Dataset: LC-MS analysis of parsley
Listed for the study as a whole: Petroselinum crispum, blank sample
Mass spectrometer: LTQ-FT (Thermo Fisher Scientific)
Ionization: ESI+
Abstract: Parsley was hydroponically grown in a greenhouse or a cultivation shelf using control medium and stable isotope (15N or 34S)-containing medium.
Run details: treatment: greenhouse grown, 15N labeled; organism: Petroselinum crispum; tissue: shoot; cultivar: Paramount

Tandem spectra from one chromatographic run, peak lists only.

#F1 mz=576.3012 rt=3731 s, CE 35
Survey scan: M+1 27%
# top, above 60% of base peak
203.174, 394.936
# high, 25-60%
338.854
# mid, 5-25%
221.267, 273.158, 303.039, 320.374, 321.011, 356.147, 399.882, 494.721, 504.391, 508.466, 533.384, 540.003, 557.409, 558.437, 559.230

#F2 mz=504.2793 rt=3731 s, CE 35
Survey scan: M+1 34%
# top, above 60% of base peak
468.875
# high, 25-60%
272.862, 311.264, 342.160, 440.858, 442.233, 461.445, 486.347, 487.397
# mid, 5-25%
172.964, 330.275, 354.951, 410.999, 419.788, 447.678, 451.369, 465.808, 495.426

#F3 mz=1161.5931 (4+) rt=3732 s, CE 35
# top, above 60% of base peak
1349.228
# high, 25-60%
886.034, 972.403, 973.385, 1350.091, 1384.599, 1385.563, 1434.881
# mid, 5-25%
723.085, 837.158, 878.358, 887.074, 937.271, 1348.310, 1435.846, 1484.952, 1485.691, 1542.611

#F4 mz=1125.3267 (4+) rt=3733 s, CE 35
# top, above 60% of base peak
1535.107, 1535.999
# high, 25-60%
713.705, 1023.908
# mid, 5-25%
656.629, 657.367, 714.341, 715.133, 870.326, 1024.727, 1379.422, 1426.726, 1427.734, 1534.449, 1591.983, 1593.055
# low, below 5%
705.024, 1429.576

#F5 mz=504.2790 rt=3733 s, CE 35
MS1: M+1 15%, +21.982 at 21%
# top, above 60% of base peak
486.350, 487.401
# high, 25-60%
321.293, 342.299, 413.732, 427.509, 431.338, 436.810, 441.706, 458.187, 460.453, 468.955
# mid, 5-25%
206.932, 350.706, 361.308, 442.536, 477.297, 481.971

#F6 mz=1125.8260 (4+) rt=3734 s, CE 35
# top, above 60% of base peak
1536.519
# high, 25-60%
714.530, 1024.416, 1535.687
# mid, 5-25%
648.274, 656.672, 657.440, 705.538, 713.760, 1062.497, 1379.618, 1380.405, 1427.480, 1428.745, 1535.078, 1592.289
# low, below 5%
1023.638, 1429.752

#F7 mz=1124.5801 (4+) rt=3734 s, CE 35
# top, above 60% of base peak
1534.118, 1534.844
# high, 25-60%
713.341
# mid, 5-25%
655.475, 656.313, 705.166, 869.780, 886.805, 1023.349, 1024.303, 1045.005, 1196.430, 1201.350, 1295.309, 1377.956, 1427.071, 1535.636, 1568.872

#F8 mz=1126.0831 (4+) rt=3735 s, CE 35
# top, above 60% of base peak
1536.045
# high, 25-60%
714.100, 1024.622, 1536.907
# mid, 5-25%
600.670, 657.199, 657.821, 705.662, 715.037, 1062.219, 1379.983, 1427.695, 1535.083, 1592.807, 1593.529
# low, below 5%
648.496, 820.089, 871.111

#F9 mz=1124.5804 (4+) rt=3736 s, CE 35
# top, above 60% of base peak
1535.930
# high, 25-60%
656.945, 714.119, 1023.997, 1534.615, 1535.260
# mid, 5-25%
705.371, 713.160, 870.299, 1062.127, 1378.423, 1379.367, 1427.806, 1592.786
# low, below 5%
599.429, 600.432, 1426.731, 1592.109

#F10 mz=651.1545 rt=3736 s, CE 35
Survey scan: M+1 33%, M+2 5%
# top, above 60% of base peak
271.038, 272.019, 520.130
# mid, 5-25%
434.148, 519.088, 566.074
# low, below 5%
404.238, 433.018, 476.137, 608.098, 633.523, 634.297

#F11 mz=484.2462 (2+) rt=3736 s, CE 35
# top, above 60% of base peak
403.379
# high, 25-60%
402.720
# mid, 5-25%
263.577, 335.206, 336.250, 393.640, 466.274, 544.358, 545.305, 804.477, 805.529
# low, below 5%
264.221, 325.148, 379.489, 422.700, 457.392, 467.293, 475.088

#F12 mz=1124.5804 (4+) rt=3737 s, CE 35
# top, above 60% of base peak
1534.446
# high, 25-60%
1535.475
# mid, 5-25%
648.187, 656.340, 657.090, 704.313, 713.612, 1022.961, 1023.830, 1061.406, 1190.165, 1357.521, 1425.711, 1533.280, 1593.068
# low, below 5%
706.379, 1063.499, 1429.821

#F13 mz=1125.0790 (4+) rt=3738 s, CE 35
# top, above 60% of base peak
1535.271
# mid, 5-25%
657.288, 713.642, 714.364, 1023.161, 1023.917, 1379.253
# low, below 5%
648.114, 656.308, 705.082, 869.948, 1024.683, 1062.297, 1378.563, 1380.083, 1426.690, 1533.976, 1592.201

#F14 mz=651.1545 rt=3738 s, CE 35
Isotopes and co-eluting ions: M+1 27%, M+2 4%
# top, above 60% of base peak
271.022, 272.064, 520.189
# mid, 5-25%
434.128, 519.205, 566.152
# low, below 5%
432.967, 476.147, 608.123, 634.224

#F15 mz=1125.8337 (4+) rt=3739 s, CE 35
# top, above 60% of base peak
1536.199
# high, 25-60%
714.129, 1535.405
# mid, 5-25%
600.062, 600.899, 657.102, 657.883, 715.127, 870.526, 1023.691, 1024.389, 1062.226, 1379.257, 1379.944, 1427.750, 1537.039, 1593.130
# low, below 5%
1429.569

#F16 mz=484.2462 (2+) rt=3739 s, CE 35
# top, above 60% of base peak
403.090
# mid, 5-25%
263.890, 424.205, 466.393, 545.399, 804.466, 805.430
# low, below 5%
336.147, 394.451, 401.614, 403.812, 438.227, 457.350, 475.263, 544.234, 697.236

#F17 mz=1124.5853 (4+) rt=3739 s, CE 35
# top, above 60% of base peak
1534.098, 1534.861
# high, 25-60%
713.212, 1023.373
# mid, 5-25%
598.732, 619.436, 654.325, 657.066, 680.649, 713.835, 714.436, 1010.155, 1237.856, 1426.588, 1443.479, 1503.185, 1535.766, 1604.880

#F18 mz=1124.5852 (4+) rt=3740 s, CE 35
# top, above 60% of base peak
1535.481
# high, 25-60%
1534.652
# mid, 5-25%
656.571, 704.404, 713.579, 714.372, 1023.671, 1024.309, 1378.798, 1536.241
# low, below 5%
599.725, 600.721, 648.618, 680.924, 1379.699, 1426.773, 1427.573, 1591.947

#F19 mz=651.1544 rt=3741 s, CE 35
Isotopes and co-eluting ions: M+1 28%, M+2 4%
# top, above 60% of base peak
271.071, 272.096, 520.212
# mid, 5-25%
434.209, 476.245, 519.119, 566.141
# low, below 5%
313.087, 404.161, 433.289, 502.320, 608.098, 633.478, 634.218

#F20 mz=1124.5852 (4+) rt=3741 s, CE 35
# top, above 60% of base peak
1535.477, 1536.249
# high, 25-60%
657.153, 714.449, 1024.248
# mid, 5-25%
600.175, 648.161, 705.232, 713.694, 870.143, 1025.147, 1062.188, 1379.402, 1427.086, 1427.802, 1534.710, 1592.749, 1593.583

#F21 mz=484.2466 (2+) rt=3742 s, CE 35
# top, above 60% of base peak
403.095
# high, 25-60%
805.446
# mid, 5-25%
264.016, 424.311, 466.141, 545.308, 804.213
# low, below 5%
261.093, 296.293, 335.370, 336.189, 355.118, 404.230, 410.276, 442.262, 448.252, 475.356, 544.519

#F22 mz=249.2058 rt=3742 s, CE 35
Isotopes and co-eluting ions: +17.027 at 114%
# top, above 60% of base peak
173.121
# high, 25-60%
114.985, 230.979
# mid, 5-25%
100.956, 117.010, 175.067
# low, below 5%
133.082, 134.935, 150.926, 189.108, 190.876, 203.059, 207.120, 213.270, 217.008, 221.076

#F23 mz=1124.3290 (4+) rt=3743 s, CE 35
# top, above 60% of base peak
1535.073
# high, 25-60%
1535.903
# mid, 5-25%
656.564, 657.339, 713.422, 714.370, 869.795, 1023.981, 1061.979, 1379.037, 1427.569, 1534.113, 1592.228
# low, below 5%
705.419, 870.697, 1024.743, 1379.790, 1425.530

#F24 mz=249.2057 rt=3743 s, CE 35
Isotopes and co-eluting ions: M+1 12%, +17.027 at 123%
# top, above 60% of base peak
172.988
# high, 25-60%
114.892, 231.056
# mid, 5-25%
101.001, 116.917, 174.902
# low, below 5%
189.095, 191.081, 193.113, 203.019, 207.193, 221.027

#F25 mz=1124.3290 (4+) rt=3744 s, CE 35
# top, above 60% of base peak
1535.957
# high, 25-60%
714.403, 1535.096
# mid, 5-25%
600.336, 657.498, 705.186, 713.446, 870.016, 1023.870, 1024.527, 1062.453, 1379.358, 1427.098, 1536.985
# low, below 5%
599.540, 647.917, 648.535, 1380.421

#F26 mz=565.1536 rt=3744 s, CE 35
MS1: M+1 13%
# top, above 60% of base peak
271.052
# high, 25-60%
433.082
# low, below 5%
403.257, 546.559, 547.248

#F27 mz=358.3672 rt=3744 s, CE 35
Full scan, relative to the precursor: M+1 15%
# top, above 60% of base peak
340.371
# low, below 5%
106.028, 341.200

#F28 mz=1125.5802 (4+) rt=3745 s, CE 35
# top, above 60% of base peak
1535.107, 1535.773
# high, 25-60%
714.095, 1536.418
# mid, 5-25%
599.871, 656.429, 657.642, 705.422, 714.915, 1023.922, 1024.581, 1062.229, 1379.476, 1380.487, 1427.744, 1503.794, 1534.467, 1592.483

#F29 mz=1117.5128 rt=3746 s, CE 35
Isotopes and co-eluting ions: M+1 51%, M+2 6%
# top, above 60% of base peak
825.258, 955.278
# high, 25-60%
987.324
# mid, 5-25%
677.638, 879.300, 937.376
# low, below 5%
677.017, 807.254, 867.317, 1041.536, 1099.302

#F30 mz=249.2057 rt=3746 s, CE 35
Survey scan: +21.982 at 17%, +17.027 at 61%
# top, above 60% of base peak
173.085
# high, 25-60%
115.042, 230.957
# mid, 5-25%
100.962, 117.007, 174.861, 193.019
# low, below 5%
132.920, 135.016, 191.095, 202.948, 213.113, 217.137, 221.211

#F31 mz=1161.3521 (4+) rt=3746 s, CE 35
# top, above 60% of base peak
1349.891
# high, 25-60%
937.286, 972.993, 974.013, 1349.049, 1385.878, 1435.627, 1485.972
# mid, 5-25%
780.519, 836.713, 837.544, 878.581, 887.032, 923.163, 1350.752, 1385.036, 1434.943, 1436.557

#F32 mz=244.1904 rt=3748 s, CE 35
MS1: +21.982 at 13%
# top, above 60% of base peak
226.161

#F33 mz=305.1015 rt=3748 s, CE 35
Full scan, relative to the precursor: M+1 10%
# top, above 60% of base peak
202.977

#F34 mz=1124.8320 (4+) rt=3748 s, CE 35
# top, above 60% of base peak
1534.467, 1535.275
# high, 25-60%
714.194
# mid, 5-25%
599.377, 656.760, 704.715, 713.142, 1023.228, 1023.962, 1061.740, 1379.043, 1379.909, 1427.764, 1533.637, 1535.971, 1538.749, 1591.976, 1648.225

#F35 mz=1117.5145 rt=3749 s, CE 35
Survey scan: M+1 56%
# top, above 60% of base peak
825.402, 955.308
# high, 25-60%
987.339
# mid, 5-25%
677.375, 879.326, 937.380
# low, below 5%
807.269, 865.349, 867.317, 1041.372, 1045.378, 1099.224

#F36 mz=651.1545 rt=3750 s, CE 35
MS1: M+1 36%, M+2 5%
# top, above 60% of base peak
271.075, 519.051
# mid, 5-25%
565.144
# low, below 5%
403.186, 433.038, 475.075

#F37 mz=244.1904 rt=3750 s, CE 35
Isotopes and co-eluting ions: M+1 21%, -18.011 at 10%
# top, above 60% of base peak
226.120

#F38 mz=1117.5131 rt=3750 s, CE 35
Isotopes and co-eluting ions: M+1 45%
# top, above 60% of base peak
825.305, 955.518
# high, 25-60%
987.276
# mid, 5-25%
677.353, 879.432, 937.377, 954.893, 1041.398
# low, below 5%
645.408, 703.513, 807.422, 861.569, 865.361, 867.401, 986.561, 1099.514

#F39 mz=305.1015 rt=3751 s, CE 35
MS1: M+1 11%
# top, above 60% of base peak
203.009
# low, below 5%
287.089

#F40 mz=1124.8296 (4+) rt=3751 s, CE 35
# top, above 60% of base peak
1534.431, 1535.257
# high, 25-60%
713.659
# mid, 5-25%
542.214, 599.681, 656.817, 704.723, 714.435, 746.346, 860.942, 869.263, 870.372, 1023.394, 1024.094, 1379.356, 1426.817, 1535.960, 1592.181

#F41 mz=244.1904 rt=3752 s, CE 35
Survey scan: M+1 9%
# top, above 60% of base peak
226.138

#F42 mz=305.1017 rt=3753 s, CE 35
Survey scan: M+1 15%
# top, above 60% of base peak
202.946

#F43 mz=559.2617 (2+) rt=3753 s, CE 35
# top, above 60% of base peak
477.707, 541.309
# high, 25-60%
353.327, 469.335, 478.409
# mid, 5-25%
225.033, 284.999, 307.300, 358.875, 369.029, 408.837, 414.380, 416.515, 468.607, 479.865, 499.379, 523.221, 951.509

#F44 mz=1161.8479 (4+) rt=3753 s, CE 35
# top, above 60% of base peak
1349.908
# high, 25-60%
836.856, 937.198, 972.660, 973.423, 1349.015, 1385.205, 1435.957
# mid, 5-25%
780.326, 886.843, 887.609, 1386.158, 1434.362, 1435.201, 1485.525, 1486.152, 1542.290, 1627.023

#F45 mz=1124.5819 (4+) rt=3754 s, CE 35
# top, above 60% of base peak
1534.528, 1535.391
# high, 25-60%
713.669
# mid, 5-25%
542.941, 599.623, 704.584, 714.441, 1023.724, 1378.550, 1379.451, 1425.906, 1536.073
# low, below 5%
564.454, 1313.324, 1426.889, 1427.921, 1429.005, 1648.913

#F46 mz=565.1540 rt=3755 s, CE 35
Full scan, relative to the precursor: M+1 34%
# top, above 60% of base peak
271.028
# high, 25-60%
433.093
# low, below 5%
317.253, 403.005, 521.342, 546.396, 547.235

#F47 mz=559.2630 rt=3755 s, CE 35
# top, above 60% of base peak
477.727
# high, 25-60%
469.306, 541.333
# mid, 5-25%
222.066, 255.161, 307.276, 353.111, 392.331, 396.041, 461.001, 475.189, 499.468, 504.879, 513.050, 522.087, 523.045, 540.642, 543.319

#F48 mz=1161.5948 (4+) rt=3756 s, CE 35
# top, above 60% of base peak
973.425, 1349.540, 1435.261
# high, 25-60%
837.387, 886.911, 887.579, 936.809, 937.531, 1348.675, 1350.356, 1385.193, 1386.096, 1485.433
# mid, 5-25%
780.769, 836.405, 915.615, 972.603, 1486.294

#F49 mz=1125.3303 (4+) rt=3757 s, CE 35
# top, above 60% of base peak
1535.236, 1535.845
# high, 25-60%
714.033, 1534.631
# mid, 5-25%
600.297, 648.139, 657.086, 705.136, 713.193, 869.714, 1023.869, 1024.711, 1062.175, 1379.435, 1536.945, 1592.386, 1593.230
# low, below 5%
656.228

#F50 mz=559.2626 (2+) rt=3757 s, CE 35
# top, above 60% of base peak
478.087
# high, 25-60%
541.241
# mid, 5-25%
255.061, 308.210, 311.219, 353.221, 393.113, 394.870, 404.002, 427.377, 449.976, 468.792, 469.444, 499.018, 527.278, 529.546, 540.398, 550.291

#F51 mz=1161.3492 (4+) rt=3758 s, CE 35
# top, above 60% of base peak
972.675, 1348.996, 1349.843
# high, 25-60%
836.677, 886.988, 937.057, 1384.720, 1385.453, 1435.755, 1485.252
# mid, 5-25%
837.409, 886.060, 915.540, 927.799, 936.296, 973.722, 1434.668, 1542.682

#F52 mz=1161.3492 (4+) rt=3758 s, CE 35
# top, above 60% of base peak
972.865, 1349.771
# high, 25-60%
887.089, 1348.970, 1435.028, 1435.868
# mid, 5-25%
779.672, 836.637, 837.418, 887.986, 936.671, 937.716, 1350.858, 1384.874, 1385.555, 1485.439, 1486.079, 1542.945

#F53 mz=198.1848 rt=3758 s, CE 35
# top, above 60% of base peak
82.980, 96.909, 106.963
# high, 25-60%
68.955, 81.019, 92.960, 94.993, 100.053, 111.114, 114.071, 121.036, 127.986, 163.001, 180.058, 181.043
# mid, 5-25%
72.039, 78.956, 125.112

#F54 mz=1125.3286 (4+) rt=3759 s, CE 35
# top, above 60% of base peak
1535.777
# high, 25-60%
1534.812
# mid, 5-25%
656.936, 713.610, 714.319, 1024.035, 1379.147, 1379.984, 1592.281
# low, below 5%
599.664, 658.060, 705.319, 870.292, 1023.232, 1062.085, 1426.571, 1427.697, 1428.692

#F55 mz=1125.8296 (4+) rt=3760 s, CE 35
# top, above 60% of base peak
1535.555, 1536.366
# high, 25-60%
714.514
# mid, 5-25%
600.592, 656.752, 657.489, 705.056, 713.684, 746.374, 870.018, 1024.305, 1025.053, 1313.734, 1379.606, 1380.406, 1428.635, 1537.405, 1592.881

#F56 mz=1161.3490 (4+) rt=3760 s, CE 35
# top, above 60% of base peak
1349.926
# high, 25-60%
836.983, 887.737, 973.369, 1385.764, 1435.084, 1436.130, 1486.108
# mid, 5-25%
695.501, 780.630, 886.728, 937.523, 974.258, 1348.979, 1350.899, 1384.975, 1542.571, 1693.042

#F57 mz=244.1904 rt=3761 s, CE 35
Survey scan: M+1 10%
# top, above 60% of base peak
227.066
# low, below 5%
199.115, 213.083, 217.152

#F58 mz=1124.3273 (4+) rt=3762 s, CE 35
# top, above 60% of base peak
1535.076, 1535.797
# high, 25-60%
714.317
# mid, 5-25%
657.043, 705.088, 713.504, 1024.231, 1378.979, 1379.885, 1426.918, 1427.896, 1429.474, 1536.487, 1592.708
# low, below 5%
600.834, 870.726, 1061.823, 1592.097

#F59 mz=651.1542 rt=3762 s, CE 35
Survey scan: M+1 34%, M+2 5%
# top, above 60% of base peak
271.012, 272.119, 520.183
# high, 25-60%
519.091
# mid, 5-25%
433.207, 434.171, 476.105, 566.125
# low, below 5%
404.193, 633.258, 634.306

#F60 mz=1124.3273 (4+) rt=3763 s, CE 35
# top, above 60% of base peak
1534.177, 1535.055
# high, 25-60%
656.365, 713.719, 1023.487, 1591.491
# mid, 5-25%
590.076, 647.367, 712.632, 918.192, 1088.120, 1378.308, 1425.941, 1428.041, 1445.042, 1449.206, 1535.812, 1930.303

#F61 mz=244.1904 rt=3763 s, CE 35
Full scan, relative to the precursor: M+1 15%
# top, above 60% of base peak
227.142
# low, below 5%
199.034, 213.135, 217.211

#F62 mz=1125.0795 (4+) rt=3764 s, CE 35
# top, above 60% of base peak
1534.827, 1535.537
# high, 25-60%
714.081, 1023.882
# mid, 5-25%
656.785, 657.475, 705.217, 713.218, 869.689, 870.407, 1378.713, 1379.473, 1426.795, 1427.781, 1534.056, 1536.434, 1591.807, 1592.905

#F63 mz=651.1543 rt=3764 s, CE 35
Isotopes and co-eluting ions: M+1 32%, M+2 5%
# top, above 60% of base peak
271.063, 272.074, 520.110
# high, 25-60%
519.158
# mid, 5-25%
434.117, 475.976, 566.210, 633.952
# low, below 5%
314.118, 433.184, 489.872, 502.263, 562.070, 565.053

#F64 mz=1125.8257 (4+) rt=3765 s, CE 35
# top, above 60% of base peak
1535.666, 1536.430
# high, 25-60%
714.139
# mid, 5-25%
599.520, 600.276, 657.047, 658.021, 704.562, 705.197, 714.938, 870.339, 1024.006, 1024.677, 1062.553, 1379.335, 1380.324, 1534.951, 1593.079

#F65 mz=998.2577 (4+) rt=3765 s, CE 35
# top, above 60% of base peak
1078.235, 1079.219, 1215.202
# high, 25-60%
867.202, 914.201, 916.752, 917.555, 1128.734, 1129.486, 1370.686
# mid, 5-25%
624.942, 731.026, 781.820, 810.646, 1035.549, 1184.917, 1213.971, 1249.305

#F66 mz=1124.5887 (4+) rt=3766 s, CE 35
# top, above 60% of base peak
1534.443
# high, 25-60%
713.734, 1535.136
# mid, 5-25%
599.385, 657.048, 691.431, 713.094, 862.707, 992.354, 1023.226, 1023.961, 1377.768, 1378.814, 1425.679, 1426.696, 1533.623, 1535.915, 1591.749

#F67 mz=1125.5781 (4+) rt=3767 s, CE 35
# top, above 60% of base peak
1535.063, 1535.681, 1536.377
# high, 25-60%
713.768, 714.548, 1024.304
# mid, 5-25%
600.369, 656.641, 657.323, 705.137, 869.975, 1062.015, 1378.743, 1379.631, 1426.841, 1427.733, 1592.041, 1592.858

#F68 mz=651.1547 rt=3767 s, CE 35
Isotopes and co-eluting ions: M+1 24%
# top, above 60% of base peak
271.103, 272.084, 520.065
# high, 25-60%
519.025
# mid, 5-25%
404.129, 434.049, 476.135, 565.962
# low, below 5%
432.857, 502.141, 633.100, 634.175

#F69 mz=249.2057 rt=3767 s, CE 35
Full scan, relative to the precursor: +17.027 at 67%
# top, above 60% of base peak
173.000
# high, 25-60%
230.985
# mid, 5-25%
114.982, 116.903, 174.926
# low, below 5%
100.912, 189.144, 193.097, 203.121, 207.202, 221.172

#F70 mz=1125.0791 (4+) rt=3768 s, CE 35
# top, above 60% of base peak
1534.839, 1535.679
# high, 25-60%
713.471
# mid, 5-25%
656.977, 704.567, 714.232, 746.379, 869.682, 1023.492, 1024.344, 1061.643, 1378.427, 1379.261, 1426.620, 1427.672, 1591.706, 1592.814, 1649.087

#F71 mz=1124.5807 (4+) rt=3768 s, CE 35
# top, above 60% of base peak
1534.339, 1535.206
# mid, 5-25%
600.033, 656.881, 713.702, 993.556, 1023.654, 1024.263, 1061.897, 1200.367, 1368.667, 1378.773, 1428.208, 1429.916, 1467.035, 1501.331, 1535.864, 1567.546

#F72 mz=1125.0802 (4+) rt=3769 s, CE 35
# top, above 60% of base peak
1535.018
# high, 25-60%
714.115, 1023.870, 1536.014
# mid, 5-25%
599.495, 656.554, 657.352, 1061.935, 1379.263, 1427.657, 1534.049, 1592.158
# low, below 5%
705.331, 715.191, 1062.828, 1099.762, 1201.359, 1426.483

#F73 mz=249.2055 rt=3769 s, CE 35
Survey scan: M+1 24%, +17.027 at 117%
# top, above 60% of base peak
173.006
# high, 25-60%
114.884, 231.053
# mid, 5-25%
116.862, 174.916
# low, below 5%
96.884, 100.924, 189.139, 191.016, 193.157, 203.230, 207.215, 221.162, 233.977

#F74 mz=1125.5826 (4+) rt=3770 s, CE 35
# top, above 60% of base peak
1535.783
# mid, 5-25%
656.591, 657.486, 714.061, 714.867, 1024.115, 1379.865, 1534.658
# low, below 5%
599.224, 600.089, 869.959, 870.787, 1061.921, 1379.054, 1426.812, 1427.746, 1592.747, 1593.515
